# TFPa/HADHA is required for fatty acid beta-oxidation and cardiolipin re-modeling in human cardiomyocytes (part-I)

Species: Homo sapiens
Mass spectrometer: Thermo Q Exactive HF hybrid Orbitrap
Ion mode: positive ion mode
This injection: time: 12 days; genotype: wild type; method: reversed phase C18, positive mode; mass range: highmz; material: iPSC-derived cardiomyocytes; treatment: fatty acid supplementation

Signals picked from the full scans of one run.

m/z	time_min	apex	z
1640.076	4.69	4.8e4	-
1510.077	4.70	3.5e5	1
1534.078	4.70	3.2e5	1
1503.060	4.70	1.9e5	-
1551.060	4.70	1.8e5	1
1491.016	4.70	1.4e5	-
1904.841	4.70	6.1e4	1
1537.568	4.70	5.8e4	1
1462.561	4.70	5.4e4	-
1526.562	4.70	4.9e4	-
1594.550	4.70	3.9e4	-
1882.863	4.70	3.8e4	-
1502.045	4.70	8.4e4	-
1608.039	4.70	4.5e4	-
1861.861	4.70	3.8e4	-
1518.070	4.70	2.8e5	1
1492.008	4.70	2.5e5	1
1468.031	4.70	1.7e5	1
1233.785	4.70	1.5e5	1
1531.090	4.70	1.2e5	1
1475.074	4.70	1.1e5	1
1273.801	4.70	1.0e5	1
1434.554	4.70	9.8e4	1
1527.035	4.70	9.7e4	1
1592.041	4.70	9.3e4	-
1521.089	4.70	7.8e4	-
1480.051	4.70	7.6e4	-
1522.569	4.70	6.6e4	1
1513.567	4.70	6.2e4	-
1539.536	4.70	5.9e4	-
1564.551	4.70	5.5e4	1
1952.830	4.70	4.9e4	-
1553.550	4.70	4.8e4	-
1925.852	4.70	4.6e4	-
1907.831	4.70	4.5e4	-
1458.106	4.71	4.1e5	1
1593.100	4.71	3.2e5	-
1619.114	4.71	2.7e5	1
1413.167	4.71	2.3e5	1
1499.098	4.71	2.1e5	-
1637.062	4.71	2.1e5	1
1615.065	4.71	2.0e5	1
1595.095	4.71	1.7e5	-
1641.096	4.71	1.6e5	1
1445.086	4.71	1.6e5	-
1563.102	4.71	1.5e5	-
1500.071	4.71	1.4e5	-
1663.078	4.71	1.3e5	-
1576.053	4.71	1.2e5	-
1614.139	4.71	1.1e5	-
1367.060	4.71	1.1e5	-
1396.812	4.71	9.6e4	2
1509.567	4.71	9.5e4	1
1572.124	4.71	9.5e4	-
1423.555	4.71	8.9e4	2
1589.126	4.71	8.5e4	-
1578.545	4.71	7.6e4	1
1549.562	4.71	7.1e4	-
1422.078	4.71	7.1e4	-
1616.540	4.71	5.9e4	-
1917.811	4.71	5.8e4	-
1551.556	4.71	5.5e4	2
1891.839	4.71	5.3e4	-
1654.087	4.71	5.3e4	-
1612.549	4.71	5.2e4	-
1574.555	4.71	5.1e4	1
1559.921	4.71	5.1e4	-
1585.555	4.71	5.1e4	-
1389.040	4.71	5.0e4	-
1451.082	4.71	4.9e4	-
1959.799	4.71	4.7e4	-
1984.822	4.71	4.4e4	-
1605.540	4.71	4.1e4	-
1558.127	4.71	3.8e4	-
1558.034	4.71	3.7e4	-
1577.064	4.72	3.2e5	1
1485.136	4.72	1.8e5	-
1601.064	4.72	1.6e5	1
1542.058	4.72	1.3e5	-
1549.100	4.72	9.3e4	-
1581.031	4.72	9.2e4	1
1608.061	4.72	8.6e4	-
1587.551	4.72	7.8e4	1
1428.036	4.72	7.7e4	1
1412.331	4.72	6.6e4	1
1564.017	4.72	6.3e4	-
1670.051	4.72	6.1e4	-
1626.060	4.72	5.5e4	-
1621.011	4.72	4.3e4	1
1599.060	4.73	1.0e5	1
1520.066	4.73	7.7e4	-
1644.005	4.73	5.8e4	1
1629.547	4.73	4.6e4	-
1479.140	4.73	4.3e4	-
1432.161	4.73	4.1e4	-
1498.066	4.74	2.1e5	-
1694.038	4.74	7.3e4	-
1632.077	4.74	6.3e4	-
1470.082	4.74	4.4e4	-
1553.106	4.74	3.9e4	1
1718.056	4.75	2.9e5	1
1695.067	4.75	2.3e5	-
1691.123	4.75	1.9e5	1
1740.041	4.75	1.7e5	1
1772.109	4.75	1.7e5	1
1648.083	4.75	1.4e5	-
1671.068	4.75	1.4e5	1
1205.749	4.75	1.2e5	1
1439.824	4.75	7.7e4	1
1597.055	4.75	6.7e4	-
1639.098	4.75	6.3e4	-
1718.556	4.75	6.3e4	-
1712.034	4.75	6.0e4	1
1588.109	4.75	5.9e4	-
1729.552	4.75	5.6e4	-
1658.073	4.75	5.4e4	-
1708.083	4.75	5.0e4	-
1734.005	4.75	4.9e4	1
1603.081	4.75	4.9e4	-
1417.840	4.75	4.5e4	1
1667.029	4.75	4.5e4	1
1728.008	4.75	4.4e4	1
1706.557	4.75	4.2e4	2
1310.782	4.75	4.1e4	2
1704.038	4.75	4.0e4	1
1683.072	4.75	3.9e4	1
1690.015	4.75	3.8e4	-
1573.055	4.75	3.3e5	1
1559.050	4.75	1.0e5	1
1631.069	4.75	8.1e4	-
1629.084	4.75	7.7e4	-
1636.103	4.75	6.6e4	-
1605.069	4.75	6.2e4	1
1281.784	4.75	5.0e4	1
1646.049	4.75	4.4e4	1
1693.015	4.75	4.3e4	-
1715.028	4.75	4.1e4	-
1740.540	4.75	4.1e4	2
1699.096	4.76	4.2e5	1
1623.071	4.76	2.8e5	1
1678.113	4.76	1.5e5	-
1720.066	4.76	1.4e5	1
1717.049	4.76	1.2e5	-
1259.802	4.76	9.0e4	1
1638.108	4.76	8.8e4	-
1461.139	4.76	8.4e4	-
1633.083	4.76	6.0e4	-
1510.136	4.76	5.1e4	-
1743.033	4.76	5.1e4	1
1572.043	4.76	4.6e4	-
1684.551	4.76	3.7e4	-
1717.552	4.76	3.7e4	-
1591.060	4.76	9.0e4	1
1682.083	4.76	4.7e4	-
1324.795	4.76	3.8e4	2
1754.040	4.76	3.7e4	2
1768.069	4.76	2.5e5	1
1790.059	4.76	1.5e5	-
1745.080	4.76	1.2e5	-
1767.053	4.76	8.2e4	-
1662.090	4.76	5.3e4	-
1784.031	4.76	5.2e4	-
1762.041	4.76	4.8e4	-
1765.050	4.76	4.7e4	1
1226.806	4.76	4.3e4	1
1765.547	4.76	3.9e4	2
1335.790	4.76	3.7e4	2
1840.067	4.77	2.2e5	1
1569.093	4.77	1.5e5	1
1297.806	4.77	6.1e4	-
1361.302	4.77	5.4e4	2
1486.078	4.77	5.2e4	1
1816.079	4.77	4.8e4	-
1805.587	4.77	4.1e4	-
1686.106	4.77	4.1e4	-
1594.096	4.78	1.4e5	-
1741.136	4.78	1.3e5	1
1644.100	4.78	1.2e5	-
1609.063	4.78	1.2e5	-
1522.120	4.78	1.1e5	1
1663.086	4.78	1.1e5	1
1526.145	4.78	6.3e4	-
1828.041	4.78	5.5e4	-
1711.102	4.78	4.8e4	1
1727.120	4.79	3.9e5	1
1534.114	4.79	1.5e5	1
1812.066	4.79	1.4e5	1
1498.119	4.79	1.2e5	1
1688.116	4.79	7.9e4	1
1793.589	4.79	7.5e4	-
1454.055	4.79	5.1e4	-
1768.155	4.80	2.3e5	-
1457.056	4.80	1.2e5	1
1772.096	4.80	1.2e5	-
1350.313	4.80	9.1e4	-
1597.114	4.80	7.3e4	-
1558.124	4.80	5.4e4	1
1583.124	4.80	9.7e4	-
1623.127	4.82	2.2e5	-
1511.150	4.82	3.1e5	1
